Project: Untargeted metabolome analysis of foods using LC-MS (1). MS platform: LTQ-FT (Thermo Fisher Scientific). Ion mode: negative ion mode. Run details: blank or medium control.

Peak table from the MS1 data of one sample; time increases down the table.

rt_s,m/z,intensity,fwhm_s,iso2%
2832,789.147,1.1e3,22,-
2832,424.933,8.2e2,15,-
2840,690.533,1.8e3,44,-
2840,613.807,1.6e3,32,-
2840,502.207,5.9e2,62,-
2840,460.358,5.8e2,40,-
2843,450.505,6.0e2,1576,-
2847,424.959,8.0e2,44,-
2851,1104.842,7.3e2,61,-
2854,613.828,1.5e3,25,-
2854,552.447,9.6e2,18,-
2854,502.227,6.6e2,25,-
2858,424.964,6.5e2,25,-
2858,219.104,5.5e2,103,-
2861,613.840,1.6e3,36,-
2861,394.616,9.0e2,33,-
2865,552.440,1.1e3,47,-
2865,460.370,6.7e2,83,-
2869,613.784,1.8e3,18,-
2869,690.503,1.7e3,18,-
2872,690.541,1.8e3,54,-
2880,613.809,1.3e3,40,-
2880,613.802,1.2e3,22,-
2880,789.159,6.7e2,29,-
2883,219.105,6.8e2,39,-
2887,613.817,1.7e3,90,-
2887,789.184,1.3e3,50,-
2887,552.435,1.2e3,50,-
2887,424.952,9.4e2,44,-
2887,920.704,7.0e2,180,-
2894,690.554,1.4e3,11,-
2894,552.447,7.6e2,11,-
2898,690.571,1.5e3,18,-
2898,613.841,1.5e3,25,-
2905,394.590,1.0e3,43,-
2905,340.833,8.3e2,21,-
2905,460.352,7.0e2,28,-
2908,394.605,9.2e2,64,-
2912,613.800,1.7e3,25,-
2912,502.204,7.0e2,21,-
2915,690.521,1.7e3,25,-
2915,789.165,1.2e3,35,-
2915,424.945,9.4e2,25,-
2915,920.685,7.2e2,18,-
2915,1104.811,6.7e2,32,-
2915,460.356,6.3e2,60,-
2915,1066.976,5.2e2,47,-
2919,552.422,1.1e3,35,-
2919,613.786,6.7e2,21,-
2933,424.936,9.2e2,18,-
2937,219.105,2.1e3,32,-
2937,394.576,6.8e2,21,-
2940,424.926,7.8e2,36,-
2948,613.821,1.1e3,29,-
2958,613.790,1.9e3,42,-
2958,690.511,1.8e3,46,-
2958,552.414,1.2e3,21,-
2958,424.939,1.0e3,17,-
2958,460.346,8.4e2,46,-
2958,502.196,7.6e2,28,-
2969,552.427,1.3e3,39,-
2969,1381.007,9.4e2,39,-
2972,613.806,1.8e3,28,-
2972,690.527,1.8e3,43,-
2972,789.175,1.3e3,32,-
2972,394.597,9.5e2,46,-
2972,502.210,6.7e2,36,-
2983,613.786,1.2e3,22,-
2983,690.501,1.1e3,25,-
2983,394.582,6.6e2,25,-
2983,424.933,6.4e2,18,-
2987,613.794,1.4e3,18,-
2987,613.773,6.9e2,36,-
2987,1104.788,5.2e2,22,-
2990,789.154,1.1e3,18,-
2990,552.418,9.3e2,18,-
2990,552.404,6.4e2,22,-
2998,690.521,8.7e2,18,-
3001,613.801,1.9e3,18,-
3001,789.164,1.5e3,18,-
3001,424.946,1.1e3,14,-
3001,460.358,7.5e2,40,-
3012,920.720,5.8e2,22,-
3016,424.969,5.7e2,18,-
3016,233.120,5.4e2,79,-
3023,789.178,1.3e3,36,-
3027,690.518,5.9e2,18,-
3030,424.963,8.6e2,47,-
3034,1065.984,1.5e3,3132,-
3037,690.547,1.6e3,54,-
3037,789.192,1.1e3,50,-
3037,424.956,9.7e2,36,-
3037,920.713,7.0e2,32,-
3037,460.367,6.9e2,25,-
3037,502.218,6.1e2,39,-
3044,789.216,1.3e3,14,-
3044,920.743,6.6e2,21,-
3044,1104.886,6.0e2,14,-
3048,613.844,1.0e3,11,-
3048,394.621,5.2e2,25,-
3051,277.146,1.2e3,25,-
3055,690.532,1.8e3,21,-
3055,613.807,1.7e3,25,-
3066,460.380,6.9e2,25,-
3069,690.560,1.9e3,46,-
3069,424.972,6.4e2,24,-
3076,275.130,8.5e2,31,-
3076,488.957,5.8e2,55,-
3079,613.789,1.7e3,10,-
3079,552.414,1.2e3,17,-
3079,424.935,7.8e2,17,-
3079,394.584,6.1e2,14,-
3086,480.810,5.2e2,754,-
3090,613.805,1.6e3,28,-
3090,394.600,1.1e3,120,-
3090,502.208,6.2e2,80,-
3093,920.716,7.1e2,24,-
3100,613.832,1.6e3,24,-
3100,789.206,1.3e3,21,-
3100,552.449,1.0e3,24,-
3100,394.608,7.3e2,88,-
3100,502.228,6.0e2,28,-
3104,613.823,1.9e3,34,-
3104,424.960,9.7e2,59,-
3110,233.120,9.8e2,70,-
3114,460.370,7.7e2,76,-
3117,394.584,7.4e2,18,-
3117,552.415,7.1e2,18,-
3117,789.146,6.5e2,21,-
3121,690.533,1.9e3,52,-
3121,1104.823,6.9e2,59,-
3125,690.543,1.9e3,49,-
3128,613.814,1.8e3,87,-
3128,789.179,1.5e3,49,-
3128,552.433,1.4e3,49,-
3132,920.703,8.5e2,87,-
3135,1381.013,1.0e3,31,-
3138,613.800,2.0e3,21,-
3138,394.592,1.2e3,45,-
3138,424.946,1.1e3,115,-
3138,502.202,7.0e2,38,-
3142,613.837,1.4e3,14,-
3142,789.215,8.1e2,10,-
3142,424.971,7.9e2,28,-
3142,394.615,7.7e2,35,-
3149,483.719,7.6e2,1149,-
3149,424.964,7.5e2,35,-
3149,564.716,5.8e2,1088,-
3156,690.553,1.8e3,24,-
3156,613.828,1.8e3,31,-
3156,789.199,1.3e3,38,-
3156,920.726,6.4e2,28,-
3159,552.444,1.3e3,28,-
3159,394.605,1.2e3,24,-
3159,424.959,1.0e3,24,-
3159,460.371,8.2e2,28,-
3159,1104.835,6.5e2,49,-
3159,368.297,6.1e2,42,-
3159,1110.680,5.5e2,84,-
3166,690.541,1.9e3,24,-
3166,789.185,1.5e3,24,-
3166,261.151,5.9e2,24,-
3170,552.433,1.4e3,49,-
3170,394.600,1.0e3,24,-
3170,424.953,1.0e3,17,-
3170,1465.925,5.6e2,10,-
3173,613.813,1.8e3,14,-
3173,502.214,5.8e2,18,-
3184,394.613,9.5e2,14,-
3184,424.965,9.4e2,18,-
3184,502.231,7.9e2,14,-
3187,289.146,7.4e2,49,-
3191,613.804,1.8e3,52,-
3191,552.425,1.0e3,32,-
3191,480.168,5.4e2,455,-
3194,690.528,2.0e3,35,-
3194,233.120,1.6e3,63,-
3194,424.949,9.2e2,32,-
3198,789.173,1.3e3,25,-
3198,394.595,1.0e3,80,-
3201,424.938,9.5e2,77,-
3205,460.358,7.4e2,49,-
3208,1380.970,1.0e3,42,-
3208,920.670,7.7e2,45,-
3208,502.201,6.3e2,14,-
3208,1110.702,5.3e2,28,-
3208,552.407,5.3e2,24,-
3208,247.135,5.2e2,49,-
3212,789.154,1.6e3,21,-
3212,552.416,1.3e3,28,-
3212,394.584,1.1e3,52,-
3212,215.110,5.5e2,49,-
3215,1104.814,7.4e2,69,-
3219,502.195,7.5e2,45,-
3222,460.364,6.5e2,48,-
3226,613.818,1.6e3,24,-
3226,424.955,8.2e2,24,-
3233,518.461,7.6e2,1149,-
3233,749.419,5.5e2,1195,-
3233,435.238,5.5e2,115,-
3236,519.210,1.5e3,1310,-
3236,502.209,7.6e2,84,-
3236,518.087,6.4e2,303,-
3243,960.951,5.3e2,709,-
3253,516.972,1.3e3,1307,-
3253,920.686,8.5e2,84,-
3257,965.983,5.4e2,42,-
3264,291.161,6.1e2,62,-
3271,690.512,2.0e3,21,-
3271,552.415,1.4e3,38,-
3271,394.588,1.2e3,41,-
3271,460.349,9.1e2,24,-
3281,394.598,1.2e3,86,-
3285,394.589,1.1e3,11,-
3285,219.844,5.2e2,48,-
3288,449.217,5.2e2,165,-
3292,291.161,1.5e3,21,-
3298,613.788,2.1e3,24,-
3298,394.584,1.2e3,27,-
3302,1380.983,1.1e3,24,-
3302,1104.799,8.4e2,45,-
3302,920.676,8.0e2,48,-
3302,479.849,6.5e2,1361,-
3305,613.799,1.6e3,14,-
3305,552.421,1.1e3,14,-
3305,424.942,9.2e2,34,-
3305,502.203,7.4e2,58,-
3312,613.818,1.9e3,24,-
3312,552.438,1.2e3,34,-
3312,303.161,6.8e2,76,-
3312,236.095,5.3e2,20,-
3319,247.136,1.0e3,82,-
3319,289.146,9.9e2,37,-
3319,920.707,8.6e2,27,-
3319,750.981,6.7e2,529,-
3322,690.507,2.0e3,34,-
3322,424.935,1.2e3,65,-
3322,460.341,9.4e2,20,-
3332,613.809,1.9e3,38,-
3332,424.953,1.1e3,34,-
3332,502.216,7.9e2,37,-
3332,387.217,5.8e2,175,-
3339,690.526,2.0e3,21,-
3339,613.799,1.8e3,35,-
3339,552.422,1.2e3,28,-
3339,424.944,8.9e2,31,-
3339,275.166,6.3e2,90,-
3343,1104.792,8.0e2,31,-
3343,424.927,6.7e2,31,-
3350,552.399,8.3e2,21,-
3350,789.132,7.9e2,24,-
3350,261.151,5.3e2,110,-
3353,1110.691,5.3e2,21,-
3357,613.819,2.0e3,31,-
3357,552.439,1.5e3,76,-
3360,789.192,1.5e3,21,-
3360,1104.841,6.8e2,35,-
3360,368.296,6.2e2,31,-
3364,789.177,1.3e3,21,-
3364,424.950,1.1e3,24,-
3364,1381.006,1.0e3,49,-
3364,460.360,8.5e2,24,-
3364,502.209,7.5e2,31,-
3364,1104.821,7.1e2,52,-
3367,552.430,1.4e3,56,-
3367,394.596,1.1e3,17,-
3371,690.508,1.4e3,21,-
3374,552.415,1.3e3,14,-
3378,460.365,5.8e2,28,-
3385,613.860,9.2e2,14,-
3385,1110.633,5.4e2,28,-
3388,613.840,1.7e3,55,-
3391,920.741,7.2e2,41,-
3391,371.223,5.7e2,38,-
3398,261.151,5.9e2,45,-
3402,789.191,1.7e3,27,-
3402,394.603,1.1e3,41,-
3402,424.958,1.1e3,51,-
3402,460.370,8.8e2,41,-
3402,1166.965,7.7e2,51,-
3405,613.848,1.6e3,24,-
3409,394.610,1.1e3,48,-
3409,1104.873,7.2e2,34,-
3409,502.228,7.1e2,34,-
3415,247.136,1.4e3,97,-
3415,538.953,6.4e2,41,-
3418,690.546,1.8e3,17,-
3422,1182.951,9.0e2,159,-
3429,789.233,1.5e3,17,-
3429,552.470,1.4e3,17,-
3429,424.981,1.1e3,21,-
3429,552.461,9.7e2,17,-
3429,502.248,8.7e2,30,-
3429,303.161,6.3e2,92,-
3429,289.182,5.5e2,89,-
3429,460.388,5.5e2,31,-
3432,389.233,6.4e2,82,-
3432,219.844,5.2e2,14,-
3436,406.899,1.0e3,116,-
3442,789.207,1.5e3,34,-
3442,394.610,1.3e3,54,-
3442,424.964,1.2e3,24,-
3442,920.730,9.8e2,74,-
3442,460.376,9.7e2,60,-
3442,502.229,8.8e2,27,-
3442,219.844,6.9e2,17,-
3446,552.450,1.6e3,84,-
3453,394.614,1.2e3,20,-
3453,502.236,7.9e2,20,-
3453,305.177,5.4e2,89,-
3456,613.838,2.0e3,17,-
3456,424.969,1.1e3,20,-
3456,424.976,7.0e2,14,-
3463,690.536,2.0e3,40,-
3463,552.433,1.4e3,33,-
3463,565.602,5.1e2,372,-
3466,789.195,1.9e3,27,-
3466,789.180,1.5e3,33,-
3466,552.442,1.4e3,23,-
3466,424.959,1.2e3,20,-
3466,502.222,7.9e2,40,-
3466,518.710,5.9e2,458,-
3472,229.125,8.6e2,40,-
3472,367.191,6.1e2,73,-
3476,690.518,2.1e3,20,-
3476,613.799,2.1e3,13,-
3476,552.418,1.4e3,27,-
3476,920.683,7.3e2,33,-
3479,261.151,1.0e3,43,-
3482,690.578,1.6e3,30,-
3493,305.177,6.9e2,43,-
3493,435.238,6.6e2,87,-
3493,424.940,6.0e2,17,-
3496,424.977,9.0e2,27,-
3496,294.980,8.8e2,60,-
3496,1366.943,8.6e2,90,-
3499,1381.019,1.2e3,46,-
3499,1104.837,8.2e2,50,-
3503,789.171,1.6e3,20,-
3503,552.431,1.5e3,37,-
3503,424.948,1.2e3,37,-
3503,460.361,1.0e3,33,-
3503,219.844,6.3e2,63,-
3503,368.291,5.4e2,60,-
3506,789.186,1.7e3,23,-
3506,394.597,1.1e3,33,-
3506,920.708,8.1e2,50,-
3506,502.212,7.9e2,23,-
3506,317.176,7.6e2,16,-
3506,460.368,7.4e2,60,-
3506,1110.389,5.4e2,40,-
3506,670.707,5.3e2,210,-
3516,403.212,6.6e2,74,-
3522,613.851,1.5e3,34,-
3522,552.464,1.2e3,34,-
3522,394.624,6.8e2,14,-
3526,690.575,1.9e3,27,-
3526,613.844,1.8e3,14,-
3526,305.177,1.6e3,30,-
3526,357.244,5.5e2,97,-
3533,311.166,6.1e2,161,-
3533,368.307,6.0e2,57,-
3536,552.453,1.5e3,54,-
3536,424.967,1.1e3,64,-
3536,261.151,1.1e3,67,-
3536,1381.045,1.0e3,24,-
3539,394.609,1.1e3,30,-
3539,502.229,9.4e2,44,-
3539,460.375,9.1e2,54,-
3539,1104.867,8.2e2,64,-
3539,377.215,5.8e2,98,-
3539,359.205,5.8e2,81,-
3539,368.301,5.4e2,51,-
3543,789.202,1.6e3,37,-
3543,1381.070,1.2e3,30,-
3543,460.382,8.3e2,57,-
3543,479.849,5.3e2,91,-
3546,552.445,1.4e3,37,-
3546,1104.853,7.8e2,40,-
3546,450.221,5.9e2,81,-
3550,394.614,1.1e3,64,-
3550,289.182,8.9e2,195,-
3556,303.161,1.2e3,30,-
3560,789.210,1.3e3,34,-
3560,424.972,9.9e2,78,-
3560,406.899,9.6e2,248,-
3563,690.563,1.9e3,34,-
3563,613.843,1.9e3,27,-
3563,394.618,9.9e2,34,-
3563,502.237,7.2e2,27,-
3563,424.979,7.1e2,27,-
3563,357.243,5.4e2,23,-
3570,920.729,9.3e2,64,-
3570,502.227,8.5e2,81,-
3570,230.985,6.6e2,71,-
3570,325.181,6.3e2,64,-
3573,517.963,7.1e2,458,-
3577,502.211,5.8e2,27,-
3580,613.814,2.0e3,27,-
3580,789.183,1.6e3,68,-
